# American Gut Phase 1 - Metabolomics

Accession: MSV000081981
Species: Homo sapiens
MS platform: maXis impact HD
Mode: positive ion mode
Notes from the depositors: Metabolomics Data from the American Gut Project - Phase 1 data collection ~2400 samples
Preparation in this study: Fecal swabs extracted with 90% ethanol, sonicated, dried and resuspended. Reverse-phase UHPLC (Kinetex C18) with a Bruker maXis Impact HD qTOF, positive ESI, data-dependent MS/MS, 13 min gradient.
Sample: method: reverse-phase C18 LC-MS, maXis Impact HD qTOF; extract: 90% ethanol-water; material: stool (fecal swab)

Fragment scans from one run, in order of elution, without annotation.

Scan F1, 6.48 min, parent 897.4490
|m/z (Th)|RA|
|---|---|
|897.4571|1.00|
|895.4641|0.43|
|893.5859|0.14|
|893.4483|0.16|
|837.3816|0.12|
|717.3983|0.14|
|657.3724|0.31|
|655.3679|0.13|
|597.3480|0.17|
|595.3332|0.11|
|556.4480|0.11|
|537.3128|0.15|
|145.1011|0.13|
|131.0829|0.13|

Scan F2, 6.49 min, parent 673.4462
|m/z (Th)|RA|
|---|---|
|673.4506|1.00|
|661.7432|0.07|
|633.9380|0.06|
|625.9133|0.06|
|531.5862|0.06|
|373.1293|0.07|
|363.1732|0.06|
|356.2693|0.06|
|309.2796|0.09|
|291.2223|0.07|
|150.0261|0.07|
|135.1121|0.06|
|133.0835|0.09|
|89.0580|0.06|

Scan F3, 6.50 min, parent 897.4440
|m/z (Th)|RA|
|---|---|
|897.4467|1.00|
|895.4687|0.55|
|894.5742|0.16|
|894.4473|0.11|
|893.5807|0.11|
|839.4287|0.11|
|836.4432|0.11|
|834.4631|0.13|
|725.7150|0.11|
|657.3900|0.18|
|597.3375|0.12|
|537.3151|0.14|
|367.2275|0.11|
|157.1035|0.15|

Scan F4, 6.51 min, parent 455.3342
|m/z (Th)|RA|
|---|---|
|455.3350|1.00|
|453.7823|0.04|
|453.2808|0.12|
|421.2698|0.04|
|419.3353|0.05|
|334.3140|0.04|
|315.1811|0.06|
|299.2505|0.04|
|278.2527|0.05|
|278.1443|0.04|
|259.2003|0.04|
|170.0224|0.03|
|150.1410|0.04|
|139.1139|0.04|

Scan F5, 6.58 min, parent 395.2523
|m/z (Th)|RA|
|---|---|
|377.2857|1.00|
|358.2904|0.58|
|341.2624|0.38|
|331.2704|0.32|
|293.2219|0.27|
|258.2470|0.41|
|255.9772|0.46|
|225.1291|0.45|
|191.0973|0.41|
|163.1011|0.48|
|161.1297|0.34|
|87.0359|0.27|
|85.0645|0.34|
|80.9461|0.31|

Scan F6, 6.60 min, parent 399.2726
|m/z (Th)|RA|
|---|---|
|399.2716|1.00|
|397.2439|0.03|
|335.9907|0.04|
|311.3148|0.03|
|209.1524|0.03|
|147.1164|0.04|
|145.1075|0.04|
|137.1328|0.03|
|127.1157|0.03|
|115.9579|0.04|
|109.0846|0.03|
|105.0671|0.03|
|93.0692|0.03|
|83.0831|0.04|

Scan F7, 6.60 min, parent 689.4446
|m/z (Th)|RA|
|---|---|
|689.4461|1.00|
|687.4320|0.07|
|651.4104|0.06|
|552.5327|0.09|
|440.4080|0.05|
|429.7305|0.05|
|396.2598|0.06|
|395.2593|0.08|
|336.2049|0.04|
|321.2403|0.14|
|308.2845|0.05|
|122.0652|0.05|
|106.0830|0.05|
|89.0566|0.08|

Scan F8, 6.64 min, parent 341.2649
|m/z (Th)|RA|
|---|---|
|341.2676|1.00|
|339.1513|0.05|
|298.3147|0.03|
|262.2086|0.03|
|204.9816|0.05|
|169.0615|0.05|
|165.1593|0.06|
|161.1223|0.06|
|111.1091|0.06|
|103.0865|0.10|
|100.0394|0.05|
|77.0403|0.08|

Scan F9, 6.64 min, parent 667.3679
|m/z (Th)|RA|
|---|---|
|667.3668|1.00|
|665.4633|0.12|
|665.3840|0.34|
|664.4681|0.28|
|663.4674|0.14|
|608.3463|0.18|
|607.3433|0.33|
|605.3903|0.13|
|547.3206|0.19|
|546.3442|0.11|
|487.3075|0.14|
|485.3373|0.09|
|351.2513|0.11|
|325.2740|0.15|

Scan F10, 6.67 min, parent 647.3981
|m/z (Th)|RA|
|---|---|
|647.3975|1.00|
|645.4177|0.19|
|645.3717|0.04|
|644.4348|0.04|
|499.1749|0.03|
|419.2336|0.05|
|405.3077|0.05|
|306.6949|0.03|
|285.2596|0.04|
|265.1631|0.03|
|203.1825|0.04|
|141.0730|0.03|
|124.0854|0.04|
|89.0576|0.04|

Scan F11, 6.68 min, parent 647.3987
|m/z (Th)|RA|
|---|---|
|647.4011|1.00|
|645.4172|0.17|
|632.9249|0.06|
|465.3293|0.05|
|447.2237|0.10|
|425.7705|0.06|
|357.2837|0.04|
|325.2648|0.05|
|307.2603|0.07|
|285.2627|0.05|
|263.2367|0.04|
|137.1027|0.05|
|133.1064|0.04|
|131.0839|0.06|

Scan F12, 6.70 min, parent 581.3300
|m/z (Th)|RA|
|---|---|
|581.3318|1.00|
|579.3508|0.27|
|578.3522|0.10|
|521.3104|0.43|
|519.3325|0.11|
|461.2798|0.22|
|459.3086|0.09|
|401.2611|0.12|
|341.2448|0.08|
|227.2015|0.30|
|135.1142|0.09|
|119.0869|0.06|
|117.0525|0.11|
|87.0413|0.07|

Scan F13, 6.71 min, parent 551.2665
|m/z (Th)|RA|
|---|---|
|551.2653|1.00|
|549.3374|0.08|
|524.2690|0.14|
|523.2633|0.12|
|495.2882|0.07|
|434.2093|0.11|
|407.2211|0.09|
|391.1985|0.08|
|255.2319|0.09|
|232.1317|0.06|
|227.1966|0.18|
|179.1410|0.06|
|117.0891|0.10|
|81.0681|0.08|

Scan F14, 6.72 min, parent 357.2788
|m/z (Th)|RA|
|---|---|
|357.2794|1.00|
|355.2811|0.51|
|339.2701|0.07|
|301.2104|0.07|
|261.1808|0.09|
|215.1804|0.15|
|207.1425|0.07|
|195.1342|0.09|
|187.1423|0.07|
|147.1155|0.08|
|135.1142|0.09|
|119.0840|0.07|
|109.1016|0.08|
|95.0865|0.08|

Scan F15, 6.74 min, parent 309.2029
|m/z (Th)|RA|
|---|---|
|309.2050|1.00|
|307.2703|0.08|
|286.8506|0.06|
|266.2384|0.08|
|209.1192|0.08|
|198.2203|0.07|
|187.0020|0.06|
|186.8759|0.06|
|173.1357|0.06|
|124.1219|0.08|

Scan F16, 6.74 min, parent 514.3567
|m/z (Th)|RA|
|---|---|
|512.3153|0.60|
|511.8187|1.00|
|511.3563|0.44|
|511.3160|0.55|
|475.2920|0.45|
|336.7059|0.39|
|255.2285|0.29|
|247.2006|0.41|
|233.1788|0.58|
|219.1362|0.31|
|175.1349|0.32|
|159.8849|0.33|
|142.0263|0.41|
|117.0888|0.46|

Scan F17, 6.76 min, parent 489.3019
|m/z (Th)|RA|
|---|---|
|487.3628|1.00|
|487.2772|0.12|
|475.2886|0.07|
|437.3490|0.08|
|431.2751|0.08|
|363.1628|0.06|
|328.8148|0.07|
|255.2296|0.11|
|233.2263|0.07|
|227.1982|0.18|
|177.1134|0.12|
|175.1444|0.06|
|162.1385|0.08|
|89.0584|0.13|

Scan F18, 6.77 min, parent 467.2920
|m/z (Th)|RA|
|---|---|
|467.2939|1.00|
|465.3639|0.11|
|464.3504|0.09|
|289.1562|0.09|
|283.1687|0.09|
|256.2405|0.09|
|255.2311|0.35|
|227.2004|0.12|
|211.2120|0.09|
|206.1554|0.12|
|195.1589|0.09|
|167.0713|0.08|
|141.1663|0.09|
|89.0583|0.16|

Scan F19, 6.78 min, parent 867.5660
|m/z (Th)|RA|
|---|---|
|867.5673|1.00|
|865.6149|0.01|
|865.5449|0.01|
|865.4909|0.01|
|864.6137|0.02|
|863.6094|0.04|
|784.5109|0.01|
|639.3581|0.02|
|465.1905|0.01|
|258.2303|0.01|
|257.2355|0.01|
|256.2317|0.04|
|255.2307|0.04|
|86.0995|0.01|

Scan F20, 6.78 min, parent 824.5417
|m/z (Th)|RA|
|---|---|
|824.5443|1.00|
|822.5205|0.01|
|820.6057|0.02|
|820.5271|0.02|
|798.2562|0.01|
|765.4407|0.01|
|699.3998|0.01|
|595.3292|0.05|
|256.2324|0.01|
|255.2289|0.01|
|217.1781|0.01|
|200.1019|0.02|
|165.0870|0.02|
|133.0851|0.02|

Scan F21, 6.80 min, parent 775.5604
|m/z (Th)|RA|
|---|---|
|775.5566|0.16|
|757.5328|0.03|
|551.2985|0.05|
|256.2333|0.15|
|255.2309|1.00|
|133.0847|0.07|

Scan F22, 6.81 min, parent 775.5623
|m/z (Th)|RA|
|---|---|
|775.5615|0.26|
|757.5272|0.06|
|256.2354|0.18|
|255.2314|1.00|
|177.1084|0.03|
|133.0862|0.10|
|89.0596|0.10|

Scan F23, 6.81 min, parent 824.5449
|m/z (Th)|RA|
|---|---|
|824.5439|1.00|
|821.6064|0.01|
|766.9679|0.01|
|596.3309|0.02|
|595.3292|0.03|
|523.3156|0.02|
|257.2382|0.02|
|255.2261|0.03|

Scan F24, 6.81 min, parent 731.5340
|m/z (Th)|RA|
|---|---|
|731.5354|0.14|
|713.5062|0.04|
|507.2764|0.03|
|256.2366|0.15|
|255.2321|1.00|
|133.0851|0.09|
|89.0581|0.07|

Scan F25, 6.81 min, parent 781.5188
|m/z (Th)|RA|
|---|---|
|781.5206|0.12|
|779.5133|1.00|

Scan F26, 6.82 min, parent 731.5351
|m/z (Th)|RA|
|---|---|
|731.5347|0.30|
|714.5114|0.03|
|713.5052|0.10|
|507.2782|0.03|
|256.2349|0.19|
|255.2314|1.00|
|133.0858|0.08|
|89.0584|0.05|

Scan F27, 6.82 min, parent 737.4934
|m/z (Th)|RA|
|---|---|
|737.4924|0.11|
|735.4875|1.00|

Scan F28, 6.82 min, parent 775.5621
|m/z (Th)|RA|
|---|---|
|775.5617|0.17|
|757.5303|0.07|
|257.2377|0.03|
|256.2358|0.20|
|255.2312|1.00|
|255.1936|0.03|
|177.1103|0.03|
|133.0860|0.07|
|89.0592|0.03|

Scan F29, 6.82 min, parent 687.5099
|m/z (Th)|RA|
|---|---|
|687.5126|0.15|
|670.4797|0.03|
|669.4790|0.06|
|463.2519|0.04|
|256.2348|0.16|
|255.2315|1.00|
|133.0842|0.05|
|89.0587|0.04|

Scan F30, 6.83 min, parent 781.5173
|m/z (Th)|RA|
|---|---|
|781.5181|0.10|
|779.5132|1.00|
|524.5057|0.03|

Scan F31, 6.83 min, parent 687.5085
|m/z (Th)|RA|
|---|---|
|687.5101|0.26|
|670.4843|0.04|
|669.4804|0.14|
|463.2523|0.03|
|256.2362|0.18|
|255.2320|1.00|
|177.1118|0.03|
|133.0852|0.04|
|89.0594|0.04|

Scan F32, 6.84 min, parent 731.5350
|m/z (Th)|RA|
|---|---|
|731.5356|0.15|
|713.5031|0.05|
|507.2781|0.03|
|256.2350|0.16|
|255.2314|1.00|
|177.1120|0.04|
|133.0854|0.06|
|89.0583|0.05|

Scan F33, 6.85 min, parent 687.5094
|m/z (Th)|RA|
|---|---|
|687.5097|0.23|
|670.4822|0.04|
|669.4794|0.12|
|463.2491|0.03|
|256.2350|0.14|
|255.2317|1.00|
|177.1112|0.02|
|133.0851|0.06|
|89.0583|0.04|

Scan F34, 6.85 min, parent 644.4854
|m/z (Th)|RA|
|---|---|
|644.4833|0.03|
|642.4800|0.42|
|626.4564|0.03|
|625.4517|0.11|
|419.2268|0.03|
|256.2346|0.19|
|255.2319|1.00|
|133.0849|0.06|
|89.0590|0.05|

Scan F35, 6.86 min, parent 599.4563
|m/z (Th)|RA|
|---|---|
|599.4580|0.11|
|582.4283|0.04|
|581.4263|0.12|
|256.2355|0.17|
|255.2318|1.00|
|133.0849|0.04|
|89.0591|0.05|

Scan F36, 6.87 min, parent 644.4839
|m/z (Th)|RA|
|---|---|
|644.4863|0.04|
|642.4794|0.37|
|626.4545|0.04|
|625.4531|0.10|
|419.2246|0.03|
|257.2357|0.02|
|256.2354|0.19|
|255.2316|1.00|
|133.0853|0.05|
|89.0583|0.06|

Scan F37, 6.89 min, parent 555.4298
|m/z (Th)|RA|
|---|---|
|555.4318|0.06|
|538.4042|0.06|
|537.4005|0.15|
|331.1737|0.02|
|256.2346|0.17|
|255.2317|1.00|
|133.0842|0.04|
|89.0587|0.03|

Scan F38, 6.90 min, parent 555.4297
|m/z (Th)|RA|
|---|---|
|555.4296|0.09|
|538.4028|0.07|
|537.3988|0.20|
|256.2348|0.16|
|255.2313|1.00|
|133.0852|0.05|
|89.0589|0.02|

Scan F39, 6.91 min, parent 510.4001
|m/z (Th)|RA|
|---|---|
|510.3965|0.11|
|494.3731|0.06|
|493.3732|0.17|
|256.2360|0.22|
|255.2321|1.00|
|142.9366|0.03|

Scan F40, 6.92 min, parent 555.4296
|m/z (Th)|RA|
|---|---|
|555.4284|0.08|
|553.2709|0.03|
|552.2703|0.07|
|538.4008|0.05|
|537.4009|0.15|
|256.2350|0.21|
|255.2313|1.00|
|177.1096|0.02|
|133.0840|0.02|
|89.0581|0.02|

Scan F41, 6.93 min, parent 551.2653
|m/z (Th)|RA|
|---|---|
|551.2643|0.54|
|537.4033|0.14|
|509.2530|0.06|
|481.2649|0.04|
|463.2121|0.04|
|435.2175|0.04|
|421.2059|0.03|
|256.2346|0.08|
|255.2316|1.00|
|227.2001|0.10|
|142.9400|0.04|
|133.0866|0.04|

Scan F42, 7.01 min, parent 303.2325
|m/z (Th)|RA|
|---|---|
|303.2280|1.00|
|301.2870|0.17|
|301.1235|0.08|
|241.1897|0.07|
|240.1793|0.07|
|239.1829|0.09|
|221.1516|0.08|
|219.1945|0.10|
|199.1480|0.13|
|159.1148|0.08|
|135.1217|0.09|
|133.1008|0.11|
|121.0990|0.10|
|91.0438|0.12|

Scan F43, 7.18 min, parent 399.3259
|m/z (Th)|RA|
|---|---|
|399.3303|1.00|
|397.3009|0.15|
|397.2645|0.13|
|396.7533|0.08|
|285.1832|0.07|
|253.1495|0.10|
|211.9359|0.08|
|173.1288|0.08|
|160.1372|0.08|
|149.1297|0.11|
|147.1116|0.11|
|143.0832|0.10|
|138.1356|0.08|
|95.0827|0.08|

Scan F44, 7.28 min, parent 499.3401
|m/z (Th)|RA|
|---|---|
|499.3414|1.00|
|497.3576|0.10|
|457.3568|0.04|
|441.3151|0.03|
|381.3006|0.06|
|338.2597|0.03|
|307.2622|0.07|
|283.2517|0.04|
|265.1803|0.04|
|261.2541|0.06|
|123.1197|0.04|
|109.0995|0.06|
|98.9838|0.04|
|79.0571|0.04|

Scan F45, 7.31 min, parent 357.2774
|m/z (Th)|RA|
|---|---|
|357.2800|1.00|
|355.3154|0.10|
|332.3127|0.07|
|261.1819|0.10|
|229.1950|0.10|
|211.1474|0.07|
|201.1663|0.09|
|173.1284|0.08|
|167.1129|0.09|
|160.1186|0.06|
|150.1325|0.07|
|133.0975|0.10|
|118.0826|0.10|
|95.0852|0.09|

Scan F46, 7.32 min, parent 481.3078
|m/z (Th)|RA|
|---|---|
|481.3051|1.00|
|479.3394|0.09|
|466.3986|0.06|
|441.4615|0.07|
|284.3260|0.08|
|284.2667|0.28|
|283.2633|0.42|
|237.2223|0.06|
|177.1116|0.15|
|142.0903|0.06|
|132.0992|0.05|
|131.1051|0.07|
|121.0701|0.08|
|89.0600|0.12|

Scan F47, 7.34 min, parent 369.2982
|m/z (Th)|RA|
|---|---|
|369.3005|1.00|
|367.2795|0.09|
|356.7771|0.10|
|355.0800|0.06|
|350.3254|0.05|
|313.0698|0.12|
|280.1155|0.08|
|264.2395|0.10|
|218.1974|0.07|
|213.1746|0.11|
|137.1336|0.08|
|129.0539|0.07|
|121.0674|0.08|
|117.0688|0.07|

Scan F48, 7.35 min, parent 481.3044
|m/z (Th)|RA|
|---|---|
|481.3094|1.00|
|479.3337|0.35|
|479.2749|0.08|
|465.3701|0.08|
|460.3557|0.10|
|423.3239|0.09|
|419.2239|0.08|
|398.7912|0.08|
|305.1799|0.07|
|284.2654|0.26|
|283.2638|0.26|
|154.1255|0.08|
|133.0930|0.08|
|119.0495|0.08|

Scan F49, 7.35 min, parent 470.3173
|m/z (Th)|RA|
|---|---|
|470.3207|0.37|
|467.3495|0.12|
|467.2987|0.20|
|349.2430|0.14|
|322.3033|0.13|
|285.1220|0.15|
|284.2662|0.28|
|283.2647|1.00|
|281.1111|0.21|
|232.1257|0.15|
|205.0997|0.16|
|159.0891|0.24|
|137.1331|0.12|
|133.0883|0.17|

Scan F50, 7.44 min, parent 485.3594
|m/z (Th)|RA|
|---|---|
|485.3608|1.00|
|483.4193|0.05|
|336.3282|0.07|
|336.3035|0.09|
|324.2466|0.05|
|324.1833|0.07|
|281.1804|0.05|
|271.1987|0.05|
|201.1602|0.06|
|178.1074|0.06|
|171.0869|0.05|
|133.0892|0.06|
|83.0866|0.08|
|81.0291|0.05|

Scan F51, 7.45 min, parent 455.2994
|m/z (Th)|RA|
|---|---|
|455.2950|1.00|
|399.7391|0.10|
|313.6811|0.11|
|309.3053|0.08|
|209.0272|0.10|
|208.8825|0.08|
|201.1369|0.08|
|183.1113|0.10|
|181.0850|0.08|
|177.1060|0.08|
|165.0863|0.08|
|149.1312|0.10|
|123.1170|0.08|
|120.0757|0.09|

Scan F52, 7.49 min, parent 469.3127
|m/z (Th)|RA|
|---|---|
|469.3152|1.00|
|466.5208|0.09|
|411.9963|0.08|
|349.3368|0.05|
|290.2882|0.05|
|289.2857|0.06|
|240.1515|0.06|
|231.2457|0.06|
|205.0987|0.06|
|192.1137|0.05|
|183.1757|0.05|
|179.1817|0.05|
|165.1556|0.05|
|137.1316|0.06|

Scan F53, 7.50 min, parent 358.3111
|m/z (Th)|RA|
|---|---|
|358.3093|1.00|
|355.1952|0.08|
|340.3423|0.09|
|325.1406|0.09|
|297.3360|0.07|
|217.1934|0.08|
|203.0641|0.08|
|201.1725|0.16|
|153.1243|0.08|
|136.1188|0.09|
|128.1027|0.12|
|117.0668|0.09|
|95.0862|0.08|
|81.0673|0.09|

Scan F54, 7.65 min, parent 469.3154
|m/z (Th)|RA|
|---|---|
|469.3159|1.00|
|466.8249|0.03|
|466.3168|0.04|
|441.2790|0.03|
|388.0107|0.03|
|303.1401|0.02|
|290.3019|0.02|
|161.1374|0.02|
|146.0941|0.02|
|137.1287|0.04|
|123.1199|0.03|
|109.1006|0.03|
|98.9728|0.02|
|95.0835|0.02|

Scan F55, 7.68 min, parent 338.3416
|m/z (Th)|RA|
|---|---|
|338.3436|1.00|
|321.3183|0.11|
|269.2753|0.08|
|198.1861|0.13|
|186.1775|0.07|
|165.1556|0.09|
|156.1351|0.12|
|140.1494|0.10|
|123.1151|0.08|
|111.0794|0.09|
|97.0994|0.17|
|93.0695|0.10|
|85.1015|0.08|
|83.0853|0.14|

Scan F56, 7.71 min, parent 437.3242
|m/z (Th)|RA|
|---|---|
|437.3244|1.00|
|435.2974|0.03|
|401.3715|0.02|
|377.2602|0.02|
|285.1885|0.02|
|267.1757|0.02|
|261.2596|0.02|
|230.9008|0.02|
|218.2257|0.02|
|189.1572|0.02|
|174.1490|0.02|
|127.1474|0.03|
|98.9827|0.49|
|95.0834|0.02|

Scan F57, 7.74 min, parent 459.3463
|m/z (Th)|RA|
|---|---|
|459.3482|0.57|
|443.3452|0.10|
|442.3419|0.17|
|441.3357|0.40|
|414.3448|0.15|
|413.3409|0.43|
|205.1225|0.21|
|203.1048|0.07|
|191.1058|0.10|
|166.0936|0.12|
|165.0905|1.00|
|164.0820|0.06|
|163.1115|0.04|
|149.0948|0.06|

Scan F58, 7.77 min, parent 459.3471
|m/z (Th)|RA|
|---|---|
|459.3485|0.57|
|443.3405|0.09|
|442.3378|0.12|
|441.3400|0.26|
|414.3469|0.10|
|413.3434|0.40|
|203.1102|0.13|
|189.0885|0.07|
|177.0901|0.14|
|166.0943|0.11|
|165.0904|1.00|
|149.0959|0.12|
|137.0982|0.11|
|97.1021|0.08|

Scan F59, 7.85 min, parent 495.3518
|m/z (Th)|RA|
|---|---|
|495.3461|0.19|
|493.3600|0.13|
|416.2338|0.09|
|362.7248|0.11|
|312.3015|0.24|
|311.2943|1.00|
|276.9232|0.13|
|177.1085|0.23|
|172.1471|0.09|
|133.0810|0.17|
|98.9809|0.13|
|92.0680|0.11|
|89.0576|0.15|
|87.0440|0.13|

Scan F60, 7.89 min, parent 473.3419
|m/z (Th)|RA|
|---|---|
|471.3378|0.07|
|312.2982|0.27|
|311.2945|1.00|
|267.2722|0.05|
|187.1428|0.03|
|178.1174|0.05|
|177.1062|0.15|
|134.0893|0.13|
|133.0866|0.14|
|117.0900|0.06|
|90.0659|0.04|
|89.0565|0.12|
|85.0998|0.04|
|81.0687|0.05|

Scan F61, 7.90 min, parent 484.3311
|m/z (Th)|RA|
|---|---|
|482.3629|0.30|
|482.2582|0.12|
|481.3498|0.26|
|464.5179|0.12|
|351.2108|0.17|
|313.3051|0.15|
|312.2941|0.28|
|311.2960|1.00|
|267.2692|0.11|
|228.2282|0.11|
|210.1180|0.12|
|133.0847|0.16|
|111.1143|0.11|
|99.0817|0.10|

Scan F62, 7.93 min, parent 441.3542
|m/z (Th)|RA|
|---|---|
|441.3560|1.00|
|439.3800|0.05|
|439.3367|0.09|
|425.3003|0.07|
|353.3436|0.04|
|338.2963|0.04|
|311.2927|0.17|
|263.2744|0.06|
|185.1145|0.04|
|165.1598|0.04|
|163.1538|0.04|
|149.1378|0.04|
|101.0573|0.04|
|95.0456|0.04|

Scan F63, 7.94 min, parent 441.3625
|m/z (Th)|RA|
|---|---|
|441.3576|1.00|
|425.3421|0.06|
|383.3234|0.07|
|339.3171|0.09|
|311.2904|0.07|
|301.2516|0.08|
|267.2706|0.08|
|186.1053|0.06|
|165.0910|0.08|
|149.0972|0.09|
|123.1159|0.12|
|109.1000|0.11|
|97.0970|0.07|
|83.0868|0.09|

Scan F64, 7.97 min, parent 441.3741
|m/z (Th)|RA|
|---|---|
|441.3746|1.00|
|439.3735|0.07|
|353.3418|0.07|
|337.3035|0.05|
|323.2947|0.06|
|315.2672|0.05|
|229.1622|0.07|
|219.1342|0.07|
|203.1159|0.05|
|147.1179|0.06|
|123.1067|0.05|
|119.0491|0.05|
|99.0799|0.05|
|85.0999|0.05|

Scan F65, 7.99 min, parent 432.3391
|m/z (Th)|RA|
|---|---|
|327.7881|0.08|
|312.2934|0.28|
|311.2934|1.00|
|221.1923|0.10|
|167.0553|0.16|
|166.0887|0.32|
|166.0475|0.83|
|138.0529|0.14|
|133.0793|0.10|
|121.0815|0.08|
|120.0791|0.31|
|119.0858|0.09|
|110.9558|0.08|
|98.9830|0.77|

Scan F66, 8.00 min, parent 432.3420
|m/z (Th)|RA|
|---|---|
|366.7281|0.05|
|312.3026|0.20|
|312.2640|0.05|
|311.2937|1.00|
|210.1822|0.05|
|166.0842|0.20|
|166.0475|0.18|
|165.0884|0.11|
|159.1184|0.05|
|144.0969|0.05|
|137.1004|0.08|
|121.0840|0.08|
|120.0806|0.29|
|98.9831|0.46|

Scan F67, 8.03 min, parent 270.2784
|m/z (Th)|RA|
|---|---|
|270.2802|1.00|
|252.2791|0.07|
|133.0650|0.04|
|114.0455|0.05|
|97.0975|0.05|
|95.0169|0.04|
|86.0601|0.05|
|84.0778|0.04|
|83.0843|0.05|

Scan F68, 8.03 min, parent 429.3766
|m/z (Th)|RA|
|---|---|
|429.3793|0.10|
|427.3556|0.04|
|427.3032|0.04|
|325.2025|0.02|
|273.2183|0.03|
|233.1577|0.02|
|205.1213|0.05|
|179.1058|0.03|
|167.0952|0.02|
|166.0925|0.11|
|165.0911|1.00|
|137.0991|0.04|
|98.1050|0.02|
|87.0447|0.02|

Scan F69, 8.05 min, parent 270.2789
|m/z (Th)|RA|
|---|---|
|270.2797|1.00|
|251.2195|0.08|
|230.2536|0.06|

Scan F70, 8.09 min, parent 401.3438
|m/z (Th)|RA|
|---|---|
|401.3413|1.00|
|365.3216|0.17|
|257.2271|0.09|
|229.1556|0.09|
|185.1386|0.09|
|173.1354|0.09|
|161.1349|0.10|
|161.0979|0.10|
|157.1003|0.09|
|151.0911|0.09|
|150.1075|0.09|
|131.0847|0.09|
|129.0671|0.10|
|123.1182|0.14|

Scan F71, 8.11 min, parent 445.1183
|m/z (Th)|RA|
|---|---|
|443.3388|0.05|
|429.3636|0.04|
|429.0865|0.10|
|427.3548|0.11|
|359.0294|0.10|
|231.1407|0.06|
|177.0901|0.04|
|167.0961|0.04|
|167.0563|0.06|
|166.0918|0.07|
|165.0911|1.00|
|164.0793|0.09|
|149.0952|0.06|
|137.0947|0.04|

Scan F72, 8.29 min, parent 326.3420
|m/z (Th)|RA|
|---|---|
|326.3447|1.00|
|324.3257|0.21|
|311.0880|0.06|
|284.2943|0.07|
|283.1142|0.09|
|282.3156|0.08|
|243.8786|0.06|
|194.1015|0.06|
|167.1084|0.07|
|154.0918|0.07|
|138.0927|0.10|
|133.0393|0.07|
|97.0993|0.08|
|81.0710|0.13|

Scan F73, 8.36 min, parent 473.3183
|m/z (Th)|RA|
|---|---|
|473.3194|1.00|
|471.3355|0.11|
|455.1849|0.04|
|419.2669|0.04|
|418.2632|0.20|
|417.2550|0.58|
|362.1983|0.19|
|361.1922|0.90|
|361.1185|0.05|
|306.1331|0.06|
|305.1292|0.59|
|255.2263|0.03|
|249.0653|0.53|
|134.1077|0.03|

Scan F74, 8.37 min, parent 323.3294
|m/z (Th)|RA|
|---|---|
|323.3262|0.20|
|321.3177|0.06|
|305.3198|0.06|
|285.2635|0.04|
|284.2948|1.00|
|282.8774|0.04|
|263.0680|0.04|
|95.0815|0.06|
|83.0830|0.06|

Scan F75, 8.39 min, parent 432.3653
|m/z (Th)|RA|
|---|---|
|432.3602|0.22|
|429.3366|0.05|
|415.3521|0.06|
|229.0178|0.05|
|193.0833|0.04|
|192.1079|0.13|
|191.1072|0.52|
|178.9991|0.04|
|165.0905|0.04|
|164.0846|0.06|
|152.0830|0.05|
|151.0738|0.23|
|150.0656|0.05|
|98.9841|1.00|

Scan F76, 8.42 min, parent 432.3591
|m/z (Th)|RA|
|---|---|
|432.3583|0.94|
|430.3763|0.05|
|415.3531|0.03|
|414.3487|0.07|
|228.9998|0.03|
|192.1093|0.15|
|191.1065|1.00|
|189.0906|0.18|
|165.0891|0.04|
|164.0835|0.34|
|152.0816|0.09|
|151.0743|0.15|
|135.0774|0.04|
|98.9837|0.19|

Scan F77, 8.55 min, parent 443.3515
|m/z (Th)|RA|
|---|---|
|443.3470|1.00|
|425.3749|0.11|
|425.3381|0.12|
|425.3068|0.13|
|359.0269|0.16|
|235.1331|0.10|
|219.1008|0.18|
|203.1072|0.10|
|201.1036|0.10|
|179.0704|0.46|
|177.0888|0.42|
|151.0722|0.26|
|85.0634|0.10|
|81.0683|0.12|

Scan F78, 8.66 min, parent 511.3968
|m/z (Th)|RA|
|---|---|
|511.3977|1.00|
|509.5478|0.23|
|509.4623|0.02|
|509.3716|0.01|
|508.5453|0.43|
|482.8650|0.01|
|474.4707|0.01|
|285.2931|0.02|
|284.2972|0.03|
|268.2736|0.01|
|267.1860|0.01|
|256.2680|0.04|
|142.0217|0.02|
|98.9872|0.03|

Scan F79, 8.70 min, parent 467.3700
|m/z (Th)|RA|
|---|---|
|467.3751|1.00|
|465.2976|0.10|
|464.3130|0.07|
|271.1185|0.07|
|231.1770|0.13|
|226.0480|0.07|
|225.0527|0.13|
|213.1679|0.10|
|175.1354|0.09|
|165.1303|0.07|
|135.1136|0.14|
|127.0344|0.09|
|126.0255|0.09|
|118.0917|0.12|

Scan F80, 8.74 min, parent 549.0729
|m/z (Th)|RA|
|---|---|
|547.3882|0.09|
|349.2585|0.12|
|291.2187|0.11|
|267.1963|0.08|
|233.1716|0.21|
|215.1594|0.11|
|204.1543|0.10|
|176.1328|0.08|
|175.1323|0.61|
|165.0920|0.15|
|146.1131|0.17|
|118.0938|0.13|
|117.0890|1.00|
|87.0424|0.15|

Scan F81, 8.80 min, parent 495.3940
|m/z (Th)|RA|
|---|---|
|493.2354|0.09|
|458.3309|0.05|
|457.3407|0.06|
|436.3698|0.15|
|436.3190|0.06|
|435.3643|0.14|
|410.4091|0.05|
|343.1229|0.05|
|283.1772|0.05|
|268.1684|0.04|
|267.1709|0.22|
|109.1017|0.04|
|98.9833|1.00|
|85.0980|0.07|

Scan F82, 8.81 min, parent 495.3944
|m/z (Th)|RA|
|---|---|
|493.5494|0.05|
|493.4366|0.04|
|492.4961|0.04|
|484.3820|0.03|
|457.3402|0.07|
|436.3565|0.08|
|435.3654|0.13|
|343.8049|0.03|
|289.1533|0.04|
|273.1910|0.04|
|267.1697|0.20|
|256.2210|0.04|
|208.1918|0.04|
|98.9830|1.00|

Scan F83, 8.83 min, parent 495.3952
|m/z (Th)|RA|
|---|---|
|493.5614|0.06|
|457.3319|0.11|
|435.3571|0.12|
|385.3048|0.03|
|267.1701|0.09|
|255.2333|0.04|
|235.1760|0.05|
|234.1607|0.04|
|135.1165|0.03|
|132.1004|0.04|
|121.0978|0.05|
|103.0363|0.03|
|98.9833|1.00|
|83.0837|0.04|

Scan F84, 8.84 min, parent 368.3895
|m/z (Th)|RA|
|---|---|
|368.3895|1.00|
|366.3661|0.03|
|366.2626|0.02|
|349.3375|0.04|
|337.1122|0.03|
|326.3451|0.02|
|313.3341|0.02|
|284.9800|0.02|
|268.2126|0.02|
|256.2650|0.02|
|200.2024|0.10|
|184.9366|0.04|
|181.1252|0.02|
|87.0415|0.05|

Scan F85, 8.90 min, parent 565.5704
|m/z (Th)|RA|
|---|---|
|565.5635|0.79|
|549.9692|0.10|
|327.3409|0.25|
|311.3121|0.16|
|310.3130|0.93|
|309.3236|0.14|
|300.3157|0.09|
|299.3061|0.16|
|283.2786|0.21|
|282.2780|1.00|
|233.1741|0.10|
|175.1331|0.17|
|161.0808|0.10|
|117.0896|0.38|

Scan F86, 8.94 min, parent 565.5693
|m/z (Th)|RA|
|---|---|
|565.5682|0.97|
|327.3364|0.19|
|311.3151|0.14|
|310.3091|0.80|
|309.3255|0.14|
|299.3048|0.18|
|283.2849|0.17|
|282.2794|1.00|
|281.2931|0.14|
|280.2326|0.06|
|233.1740|0.13|
|175.1302|0.08|
|117.0901|0.33|
|115.0747|0.06|

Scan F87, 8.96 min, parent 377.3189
|m/z (Th)|RA|
|---|---|
|377.3221|1.00|
|283.2414|0.08|
|254.1973|0.05|
|253.1970|0.15|
|252.1789|0.10|
|251.1777|0.06|
|237.1646|0.05|
|227.2017|0.07|
|195.1184|0.06|
|183.1147|0.09|
|181.0997|0.06|
|155.0858|0.11|
|145.0993|0.05|
|83.0852|0.13|

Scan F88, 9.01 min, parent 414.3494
|m/z (Th)|RA|
|---|---|
|414.3478|1.00|
|412.3811|0.10|
|215.1792|0.06|
|191.1048|0.09|
|176.9943|0.06|
|152.0822|0.20|
|151.0739|0.58|
|150.0663|0.18|
|135.1206|0.07|
|123.1149|0.09|
|123.0766|0.10|
|121.0996|0.06|
|119.0900|0.09|
|95.0823|0.08|

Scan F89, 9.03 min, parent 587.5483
|m/z (Th)|RA|
|---|---|
|587.5508|1.00|
|586.0472|0.19|
|585.4699|0.14|
|572.4828|0.06|
|558.0240|0.14|
|531.2428|0.09|
|419.1230|0.07|
|363.0642|0.09|
|348.2556|0.11|
|298.2821|0.07|
|206.1391|0.06|
|156.1181|0.06|
|117.0929|0.07|
|81.0676|0.06|

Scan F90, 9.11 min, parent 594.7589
|m/z (Th)|RA|
|---|---|
|313.2709|0.19|
|311.2845|0.16|
|310.3118|0.32|
|273.1799|0.16|
|233.1765|0.37|
|215.1493|0.22|
|204.1555|0.22|
|186.1238|0.56|
|175.1308|0.69|
|157.1024|0.15|
|137.1319|0.16|
|117.0897|1.00|
|87.0421|0.23|
|81.0315|0.19|

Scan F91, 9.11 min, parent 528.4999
|m/z (Th)|RA|
|---|---|
|528.5001|0.72|
|512.4886|0.07|
|511.4948|0.13|
|510.4904|1.00|
|507.4204|0.07|
|492.4653|0.15|
|365.2552|0.07|
|305.1293|0.07|
|270.2788|0.12|
|256.2617|0.39|
|238.2548|0.36|
|233.1757|0.06|
|226.2501|0.10|
|165.0967|0.06|
